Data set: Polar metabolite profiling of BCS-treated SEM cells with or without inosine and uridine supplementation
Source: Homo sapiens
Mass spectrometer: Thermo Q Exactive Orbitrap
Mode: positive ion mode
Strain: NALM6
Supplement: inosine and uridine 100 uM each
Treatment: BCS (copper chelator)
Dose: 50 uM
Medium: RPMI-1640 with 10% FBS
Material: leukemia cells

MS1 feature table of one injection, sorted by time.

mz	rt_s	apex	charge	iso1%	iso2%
256.030	687	2.0e5	-	-	-
405.007	687	1.7e5	-	-	-
176.995	687	1.6e5	-	-	-
335.060	687	1.4e5	-	-	-
314.964	687	7.6e4	-	-	-
160.097	687	7.1e4	-	-	-
200.128	687	6.4e4	-	-	-
124.039	687	5.9e4	-	-	-
103.058	687	5.3e4	-	-	-
157.170	687	5.1e4	-	-	-
230.990	687	5.0e4	-	-	-
550.974	687	4.9e4	-	-	-
317.049	688	7.6e5	-	-	-
621.317	688	5.8e5	-	-	-
524.974	688	1.5e5	-	-	-
370.097	688	9.8e4	-	-	-
246.061	688	7.4e4	-	-	-
213.094	688	5.5e4	-	-	-
304.982	690	4.9e4	-	-	-
824.971	691	2.4e5	-	-	-
417.969	691	1.9e5	-	-	-
846.943	691	1.7e5	-	-	-
269.029	691	1.4e5	-	-	-
207.005	691	9.8e4	-	-	-
212.106	691	7.1e4	-	-	-
365.049	691	6.8e4	-	-	-
184.082	691	5.9e4	-	-	-
204.087	691	5.5e4	-	-	-
134.117	691	5.3e4	-	-	-
127.039	692	1.3e5	-	-	-
340.019	692	9.1e4	-	-	-
299.039	692	7.9e4	-	-	-
309.165	692	6.9e4	-	-	-
439.938	692	6.4e4	-	-	-
109.028	692	6.4e4	-	-	-
214.071	692	5.8e4	-	-	-
868.926	692	5.8e4	-	-	-
328.109	692	5.8e4	-	-	-
264.071	693	3.4e5	-	-	-
363.066	693	2.0e5	-	-	-
152.056	693	1.8e5	-	-	-
400.969	693	1.2e5	-	-	-
205.155	693	7.7e4	-	-	-
724.963	693	5.8e4	-	-	-
391.086	693	5.4e4	-	-	-
268.103	693	5.0e4	-	-	-
294.115	693	4.9e4	-	-	-
362.985	694	6.7e5	-	-	-
680.998	694	1.3e5	-	-	-
256.227	694	5.1e4	-	-	-
384.967	695	1.7e5	-	-	-
702.980	695	1.1e5	-	-	-
163.079	695	9.2e4	-	-	-
125.000	695	5.2e4	-	-	-
322.295	695	5.1e4	-	-	-
606.084	697	6.2e5	1	17	-
621.819	697	1.5e5	-	-	-
220.647	697	7.3e4	-	-	-
358.367	697	6.0e4	-	-	-
482.934	697	5.7e4	-	-	-
137.071	697	5.5e4	-	-	-
710.649	698	1.5e5	-	-	-
440.962	698	6.9e4	-	-	-
440.103	698	5.2e4	-	-	-
74.096	699	7.2e5	-	-	-
112.049	699	8.9e4	-	-	-
161.165	699	5.9e4	-	-	-
621.442	700	4.9e5	-	-	-
618.574	700	9.8e4	-	-	-
371.013	700	8.7e4	-	-	-
154.086	700	6.7e4	-	-	-
241.154	700	5.3e4	-	-	-
182.081	700	5.2e4	-	-	-
621.568	701	3.6e5	-	-	-
305.268	701	6.1e4	-	-	-
160.097	701	5.4e4	-	-	-
164.091	701	5.1e4	-	-	-
353.003	702	1.4e5	-	-	-
445.382	702	1.3e5	-	-	-
522.988	702	9.6e4	-	-	-
319.076	702	7.8e4	-	-	-
247.045	702	5.8e4	-	-	-
709.933	704	1.0e6	-	-	-
709.647	704	3.0e5	-	-	-
320.061	704	2.7e5	-	-	-
181.090	704	1.1e5	-	-	-
560.126	704	6.1e4	-	-	-
172.116	704	5.6e4	-	-	-
505.960	705	1.0e6	1	30	14
383.022	705	6.0e5	1	15	-
621.192	705	3.8e5	2	76	-
369.249	705	3.2e5	-	-	-
384.295	705	6.0e4	-	-	-
212.106	705	5.8e4	-	-	-
227.128	705	5.5e4	-	-	-
307.065	705	5.2e4	-	-	-
266.050	706	9.0e5	1	8	-
378.066	706	7.5e5	1	15	-
249.024	706	6.3e5	1	11	-
382.078	706	2.8e5	-	-	-
271.006	706	2.5e5	-	-	-
286.979	706	1.4e5	-	-	-
112.051	706	1.3e5	-	-	-
706.655	706	8.0e4	-	-	-
227.212	706	5.8e4	-	-	-
710.219	707	7.3e5	-	-	-
710.506	707	3.0e5	-	-	-
399.092	707	2.8e5	-	-	-
546.988	707	2.5e5	1	19	-
405.044	707	1.9e5	-	-	-
398.995	707	1.6e5	-	-	-
464.081	707	9.6e4	-	-	-
488.124	707	6.8e4	-	-	-
169.086	707	6.3e4	-	-	-
157.170	707	6.2e4	-	-	-
254.084	707	5.9e4	-	-	-
251.047	707	5.4e4	-	-	-
196.060	707	4.9e4	-	-	-
828.590	708	2.6e5	-	-	-
621.067	708	2.0e5	-	-	-
185.129	708	1.5e5	-	-	-
370.252	708	6.6e4	-	-	-
129.018	708	6.1e4	-	-	-
383.217	708	5.7e4	-	-	-
383.062	708	4.9e4	-	-	-
306.093	710	9.1e5	1	11	-
263.087	710	2.6e5	-	-	-
827.754	710	2.2e5	-	-	-
302.243	710	1.7e5	-	-	-
215.081	710	1.4e5	-	-	-
705.794	710	9.2e4	-	-	-
527.941	710	9.0e4	-	-	-
988.112	710	7.8e4	-	-	-
438.220	710	7.3e4	-	-	-
831.751	710	7.0e4	-	-	-
404.048	710	5.8e4	-	-	-
993.305	711	1.7e5	1	49	-
328.075	711	1.5e5	-	-	-
381.082	711	7.4e4	-	-	-
409.058	711	7.2e4	-	-	-
502.243	711	5.8e4	-	-	-
427.026	711	5.4e4	-	-	-
427.100	712	7.6e4	-	-	-
348.070	712	5.1e4	-	-	-
828.757	713	1.7e5	-	-	-
433.039	713	1.3e5	-	-	-
994.108	713	1.2e5	-	-	-
286.248	714	1.2e5	-	-	-
823.595	714	1.2e5	3	79	-
396.394	714	1.1e5	-	-	-
710.792	714	8.1e4	-	-	-
181.991	714	7.7e4	-	-	-
259.939	714	6.7e4	-	-	-
76.039	714	5.5e4	-	-	-
425.287	714	5.3e4	-	-	-
993.506	715	2.1e5	-	-	-
828.924	715	1.3e5	-	-	-
823.761	715	1.1e5	-	-	-
250.038	715	9.8e4	-	-	-
155.010	715	6.2e4	-	-	-
828.256	717	5.7e5	-	-	-
993.906	717	1.9e5	-	-	-
345.050	717	1.2e5	-	-	-
304.023	717	1.2e5	-	-	-
485.053	717	1.1e5	-	-	-
831.919	717	6.3e4	-	-	-
155.081	717	5.0e4	-	-	-
407.042	718	8.1e5	1	13	-
993.706	718	2.1e5	-	-	-
463.071	718	9.6e4	-	-	-
446.082	718	6.5e4	-	-	-
320.001	718	5.5e4	-	-	-
243.965	719	3.8e5	-	-	-
176.139	719	3.6e5	-	-	-
480.098	719	2.2e5	1	25	-
423.017	719	1.3e5	-	-	-
239.066	719	8.0e4	-	-	-
343.027	719	5.8e4	-	-	-
827.921	720	4.9e5	2	86	-
993.104	720	6.6e4	-	-	-
464.940	720	6.1e4	-	-	-
129.139	720	6.0e4	-	-	-
287.039	720	4.9e4	-	-	-
206.055	721	1.2e5	-	-	-
367.050	721	1.2e5	-	-	-
284.991	721	9.7e4	-	-	-
371.315	721	6.6e4	-	-	-
828.089	722	6.1e5	-	-	-
435.076	722	9.0e4	-	-	-
712.076	722	8.6e4	-	-	-
230.027	722	6.3e4	-	-	-
443.304	722	6.1e4	-	-	-
182.081	722	5.2e4	-	-	-
710.363	724	5.2e5	-	-	-
234.077	724	2.7e5	-	-	-
334.076	724	2.0e5	-	-	-
321.045	724	1.5e5	-	-	-
831.752	724	7.8e4	-	-	-
149.064	724	7.4e4	-	-	-
429.288	724	5.9e4	-	-	-
